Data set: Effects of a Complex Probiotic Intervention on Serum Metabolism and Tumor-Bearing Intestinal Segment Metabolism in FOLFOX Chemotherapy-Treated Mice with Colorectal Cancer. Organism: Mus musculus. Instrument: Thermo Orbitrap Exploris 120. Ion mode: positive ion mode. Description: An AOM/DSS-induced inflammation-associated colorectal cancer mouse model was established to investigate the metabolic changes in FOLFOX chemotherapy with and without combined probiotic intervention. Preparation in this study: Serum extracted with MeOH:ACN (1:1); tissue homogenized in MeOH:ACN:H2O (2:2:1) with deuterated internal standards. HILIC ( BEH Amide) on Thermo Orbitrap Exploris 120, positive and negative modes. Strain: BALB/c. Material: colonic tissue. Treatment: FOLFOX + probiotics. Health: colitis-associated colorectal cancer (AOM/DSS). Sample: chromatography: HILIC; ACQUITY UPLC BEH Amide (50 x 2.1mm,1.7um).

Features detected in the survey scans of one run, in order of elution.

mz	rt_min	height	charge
212.957	1.26	6.8e5	-
136.048	1.26	4.9e5	-
505.037	1.26	3.8e5	-
200.078	1.26	3.2e5	-
317.048	1.26	3.1e5	-
168.051	1.26	3.1e5	-
333.021	1.26	2.9e5	-
353.024	1.26	2.1e5	-
175.999	1.26	1.8e5	-
195.099	1.26	1.7e5	-
467.068	1.26	1.7e5	-
507.034	1.26	1.6e5	-
183.101	1.26	1.6e5	-
272.086	1.26	1.4e5	-
772.524	1.26	1.4e5	-
368.999	1.26	1.3e5	-
444.928	1.26	1.3e5	-
776.557	1.26	1.0e5	-
415.208	1.26	1.0e5	-
251.101	1.26	9.9e4	-
718.575	1.26	8.6e4	-
770.605	1.26	7.7e4	-
283.175	1.26	7.2e4	-
452.030	1.26	6.8e4	-
234.957	1.26	6.4e4	-
404.142	1.27	7.1e5	1
210.135	1.27	6.0e5	-
808.584	1.27	5.2e5	-
119.035	1.27	5.2e5	-
152.022	1.27	4.6e5	-
806.569	1.27	4.3e5	1
236.018	1.27	3.8e5	-
331.030	1.27	3.1e5	-
347.008	1.27	2.3e5	-
780.550	1.27	2.3e5	-
160.024	1.27	2.0e5	-
781.552	1.27	1.9e5	-
584.473	1.27	1.8e5	1
442.931	1.27	1.4e5	-
774.541	1.27	1.4e5	1
483.046	1.27	1.4e5	-
790.538	1.27	1.3e5	-
426.958	1.27	1.3e5	-
232.960	1.27	1.2e5	-
794.605	1.27	1.2e5	-
355.022	1.27	1.1e5	-
824.556	1.27	1.1e5	1
110.035	1.27	1.1e5	-
770.511	1.27	1.1e5	-
270.966	1.27	9.7e4	-
822.537	1.27	8.6e4	-
746.510	1.27	8.5e4	-
235.014	1.27	8.4e4	-
719.540	1.27	8.1e4	1
730.537	1.27	7.8e4	-
763.599	1.27	7.8e4	-
149.023	1.27	7.8e4	-
696.437	1.27	7.5e4	-
267.008	1.27	6.4e4	-
248.124	1.28	7.9e5	1
286.080	1.28	5.3e5	-
750.542	1.28	3.1e5	-
748.527	1.28	2.9e5	-
251.996	1.28	2.4e5	-
798.540	1.28	2.4e5	1
510.452	1.28	2.1e5	1
832.583	1.28	2.0e5	1
804.551	1.28	1.9e5	1
766.536	1.28	1.5e5	1
796.524	1.28	1.5e5	1
238.015	1.28	1.5e5	-
820.525	1.28	1.3e5	-
792.551	1.28	1.2e5	1
257.062	1.28	1.1e5	-
716.522	1.28	1.0e5	-
703.545	1.28	9.7e4	-
210.969	1.28	9.5e4	-
754.535	1.28	9.4e4	-
253.993	1.28	8.9e4	-
754.572	1.28	8.8e4	-
541.450	1.28	7.9e4	-
139.086	1.28	7.3e4	-
838.631	1.28	7.2e4	-
143.004	1.28	6.9e4	-
231.097	1.28	6.9e4	-
756.552	1.30	2.2e5	-
497.424	1.30	7.4e4	-
830.564	1.30	7.2e4	-
773.529	1.30	6.9e4	-
129.066	1.31	5.2e5	-
240.095	1.31	3.4e5	-
256.069	1.31	3.1e5	-
201.087	1.31	8.9e4	-
172.152	1.31	8.2e4	-
658.510	1.31	7.3e4	-
796.582	1.31	7.0e4	-
218.113	1.32	2.5e5	-
746.567	1.32	1.5e5	-
652.337	1.32	1.5e5	-
352.165	1.32	9.4e4	-
720.589	1.32	8.2e4	-
120.028	1.32	8.1e4	-
371.167	1.33	2.1e5	-
516.299	1.33	1.2e5	-
296.064	1.33	1.1e5	-
280.090	1.33	9.9e4	-
394.147	1.33	9.7e4	-
152.983	1.33	8.3e4	-
250.956	1.33	7.8e4	-
480.277	1.33	7.7e4	-
533.325	1.34	5.6e5	1
258.108	1.34	3.3e5	-
241.129	1.34	2.2e5	-
484.436	1.34	1.7e5	-
538.281	1.34	1.5e5	-
508.436	1.34	1.3e5	-
554.255	1.34	1.1e5	-
561.356	1.34	9.3e4	-
558.319	1.34	7.2e4	-
704.556	1.34	6.6e4	-
187.047	1.35	7.3e4	-
504.404	1.36	5.2e5	1
139.050	1.36	4.6e5	-
506.420	1.36	1.2e5	-
184.928	1.36	7.8e4	-
482.421	1.37	7.7e5	1
554.288	1.37	1.9e5	1
341.243	1.37	1.5e5	-
114.892	1.37	1.3e5	-
466.389	1.37	1.1e5	-
121.039	1.37	7.7e4	-
199.939	1.37	6.6e4	-
247.053	1.37	6.4e4	-
290.059	1.39	8.3e4	-
162.066	1.40	5.5e5	-
530.287	1.40	5.0e5	1
343.295	1.40	2.3e5	-
297.126	1.40	1.6e5	-
330.111	1.40	1.5e5	-
74.093	1.40	1.1e5	-
296.100	1.41	2.0e5	-
337.085	1.41	2.0e5	-
280.126	1.41	1.3e5	-
552.269	1.41	1.1e5	-
502.389	1.41	8.3e4	-
258.144	1.42	5.2e5	1
454.273	1.42	1.3e5	-
98.071	1.42	8.9e4	-
265.154	1.43	7.8e5	1
480.405	1.43	6.2e5	1
303.092	1.43	1.5e5	-
508.303	1.43	1.4e5	1
464.373	1.43	7.6e4	-
127.073	1.43	7.2e4	-
478.389	1.44	5.0e5	1
291.049	1.44	2.6e5	-
440.373	1.44	2.3e5	1
275.075	1.44	1.6e5	-
257.124	1.44	1.4e5	-
264.038	1.44	7.5e4	-
200.043	1.44	6.7e4	-
257.067	1.44	6.4e4	-
472.342	1.45	3.7e5	1
226.082	1.45	3.2e5	-
353.232	1.45	1.9e5	-
274.093	1.45	1.0e5	-
253.093	1.45	7.8e4	-
248.064	1.45	7.6e4	-
112.896	1.48	4.3e5	-
178.071	1.48	3.5e5	-
442.389	1.48	2.5e5	1
190.050	1.48	8.1e4	-
302.088	1.49	1.0e6	-
96.922	1.49	5.2e5	-
80.948	1.49	3.7e5	-
98.919	1.49	1.7e5	-
369.117	1.49	1.7e5	-
331.161	1.49	1.7e5	-
353.143	1.49	1.6e5	-
474.358	1.49	1.4e5	1
82.945	1.49	1.4e5	-
218.989	1.49	1.3e5	-
75.055	1.49	1.3e5	-
361.992	1.49	1.1e5	-
346.018	1.49	8.3e4	-
289.150	1.49	8.0e4	-
131.081	1.49	7.6e4	-
220.044	1.50	3.0e5	-
235.119	1.50	3.0e5	-
156.040	1.50	2.6e5	-
236.018	1.50	2.5e5	-
203.015	1.50	1.8e5	-
74.094	1.50	1.2e5	-
160.060	1.50	1.1e5	-
258.023	1.50	1.0e5	-
165.047	1.50	8.2e4	-
101.071	1.50	8.1e4	-
305.028	1.50	7.3e4	-
470.326	1.51	1.3e5	-
159.017	1.51	1.3e5	-
105.066	1.51	1.3e5	-
450.358	1.52	7.9e5	1
164.057	1.55	2.7e5	-
538.350	1.55	1.1e5	-
141.913	1.55	1.0e5	-
365.134	1.55	9.7e4	-
282.850	1.55	7.2e4	-
376.190	1.56	7.9e4	-
412.342	1.56	7.5e4	-
533.324	1.56	7.0e4	-
414.358	1.57	7.4e5	1
155.054	1.57	5.3e5	-
133.072	1.57	3.4e5	-
171.028	1.57	1.8e5	-
271.092	1.57	1.6e5	-
181.899	1.57	1.1e5	-
209.103	1.57	9.7e4	-
156.051	1.57	6.6e4	-
176.055	1.57	6.5e4	-
141.999	1.58	1.1e6	-
139.915	1.58	6.4e5	-
263.142	1.58	5.4e5	1
201.937	1.58	3.8e5	-
185.963	1.58	3.3e5	-
224.892	1.58	2.0e5	-
217.911	1.58	1.9e5	-
143.995	1.58	1.5e5	-
123.988	1.58	1.1e5	-
286.914	1.58	7.5e4	-
732.612	1.58	6.8e4	-
123.091	1.58	6.8e4	-
130.086	1.58	6.5e4	-
446.326	1.59	8.7e4	-
336.101	1.59	8.6e4	-
318.181	1.59	7.4e4	-
196.083	1.60	1.6e5	-
229.060	1.60	1.4e5	-
245.034	1.60	1.1e5	-
330.012	1.60	9.3e4	-
240.866	1.60	8.4e4	-
130.050	1.60	8.0e4	-
219.174	1.60	7.3e4	-
186.112	1.60	7.3e4	-
225.090	1.62	1.9e5	-
219.076	1.62	1.9e5	-
90.410	1.62	1.6e5	-
74.094	1.62	1.5e5	-
182.048	1.62	1.4e5	-
422.326	1.62	1.2e5	-
244.129	1.62	9.3e4	-
175.954	1.62	8.9e4	-
264.070	1.62	8.8e4	-
113.107	1.62	6.8e4	-
920.641	1.62	6.7e4	-
193.133	1.62	6.4e4	-
398.326	1.63	9.0e5	1
835.665	1.63	8.1e5	1
833.650	1.63	7.3e5	1
851.639	1.63	4.5e5	1
849.624	1.63	4.3e5	1
807.636	1.63	2.0e5	1
90.186	1.63	1.8e5	-
801.682	1.63	1.1e5	-
504.319	1.63	1.0e5	-
90.521	1.63	7.9e4	-
112.058	1.63	7.4e4	-
741.526	1.63	7.2e4	-
244.191	1.63	6.4e4	-
809.653	1.64	8.2e5	1
312.130	1.64	4.0e5	-
799.669	1.64	2.5e5	1
464.386	1.64	1.7e5	-
227.114	1.64	1.3e5	-
275.048	1.64	1.0e5	-
180.088	1.64	9.9e4	-
831.635	1.64	9.2e4	-
823.607	1.64	8.1e4	-
154.097	1.64	7.9e4	-
785.653	1.65	1.0e6	1
293.059	1.65	8.4e5	-
727.573	1.65	7.6e5	-
787.666	1.65	5.6e5	1
743.546	1.65	5.2e5	1
386.326	1.65	3.2e5	-
380.185	1.65	1.4e5	-
135.044	1.65	6.3e4	-
783.637	1.66	7.6e5	1
335.127	1.66	1.7e5	-
805.620	1.66	1.2e5	-
396.311	1.66	9.9e4	-
757.622	1.67	1.1e6	1
759.637	1.67	1.0e6	1
74.098	1.67	2.9e5	-
781.621	1.67	2.0e5	1
779.605	1.67	1.9e5	1
281.099	1.67	1.2e5	-
182.066	1.67	9.6e4	-
311.069	1.67	9.3e4	-
358.295	1.67	8.3e4	-
797.591	1.67	8.2e4	-
123.941	1.68	7.2e5	-
298.114	1.68	7.1e5	-
208.918	1.68	2.1e5	-
320.097	1.68	1.4e5	-
309.870	1.68	1.1e5	-
192.944	1.68	7.0e4	-
107.967	1.69	8.5e5	-
286.089	1.69	3.6e5	-
158.972	1.69	1.6e5	-
370.295	1.69	1.5e5	-
259.103	1.69	1.2e5	-
387.041	1.69	9.9e4	-
360.022	1.69	6.8e4	-
339.141	1.69	6.8e4	-
198.044	1.69	6.5e4	-
264.107	1.71	8.5e5	1
236.033	1.71	1.6e5	-
126.066	1.71	1.6e5	-
336.070	1.71	1.2e5	-
379.295	1.71	1.1e5	-
371.067	1.71	8.0e4	-
141.983	1.71	7.1e4	-
94.929	1.71	7.0e4	-
185.006	1.71	6.4e4	-
769.561	1.72	7.9e5	1
751.573	1.72	6.5e5	1
329.149	1.72	5.4e5	-
767.545	1.72	4.7e5	-
81.290	1.72	4.5e5	-
81.066	1.72	2.2e5	-
81.402	1.72	1.9e5	-
257.099	1.72	1.5e5	-
294.062	1.72	1.4e5	-
157.974	1.72	9.5e4	-
75.100	1.73	9.4e5	-
205.060	1.73	5.1e5	-
739.572	1.73	3.3e5	-
115.086	1.73	2.6e5	-
152.056	1.73	2.6e5	-
526.332	1.73	2.1e5	-
193.144	1.73	1.9e5	-
736.572	1.73	1.5e5	-
799.485	1.73	1.5e5	-
174.066	1.73	1.2e5	-
299.118	1.73	1.2e5	-
169.076	1.73	1.2e5	-
207.160	1.73	9.7e4	-
242.077	1.73	9.3e4	-
123.040	1.73	9.0e4	-
260.212	1.73	7.9e4	-
80.618	1.74	1.1e6	-
77.951	1.74	1.1e6	-
572.370	1.74	1.1e6	-
810.533	1.74	9.4e5	1
82.393	1.74	7.5e5	-
704.512	1.74	7.3e5	-
1076.839	1.74	6.9e5	1
804.517	1.74	6.7e5	1
733.543	1.74	6.1e5	2
761.629	1.74	5.8e5	-
788.540	1.74	5.3e5	1
80.729	1.74	4.8e5	-
520.377	1.74	4.5e5	-
785.562	1.74	4.4e5	-
842.481	1.74	4.4e5	1
713.553	1.74	4.0e5	-
383.789	1.74	3.9e5	2
757.554	1.74	3.8e5	-
391.777	1.74	3.7e5	2
781.548	1.74	3.6e5	-
410.290	1.74	3.5e5	-
801.542	1.74	2.9e5	-
746.606	1.74	2.9e5	-
988.654	1.74	2.8e5	1
175.896	1.74	2.8e5	-
82.504	1.74	2.7e5	-
371.264	1.74	2.7e5	2
765.533	1.74	2.5e5	-
776.034	1.74	2.4e5	-
570.458	1.74	2.4e5	-
783.516	1.74	1.9e5	-
768.046	1.74	1.9e5	-
222.055	1.74	1.8e5	-
796.525	1.74	1.8e5	-
144.032	1.74	1.7e5	-
139.988	1.74	1.7e5	-
1004.626	1.74	1.5e5	-
763.520	1.74	1.5e5	-
834.599	1.74	1.4e5	-
764.520	1.74	1.4e5	-
199.180	1.74	1.3e5	-
777.496	1.74	1.3e5	-
148.042	1.74	1.2e5	-
527.434	1.74	1.2e5	-
209.201	1.74	1.1e5	-
185.021	1.74	1.1e5	-
167.154	1.74	9.2e4	-
227.139	1.74	9.1e4	-
658.510	1.74	8.8e4	-
246.196	1.74	8.7e4	-
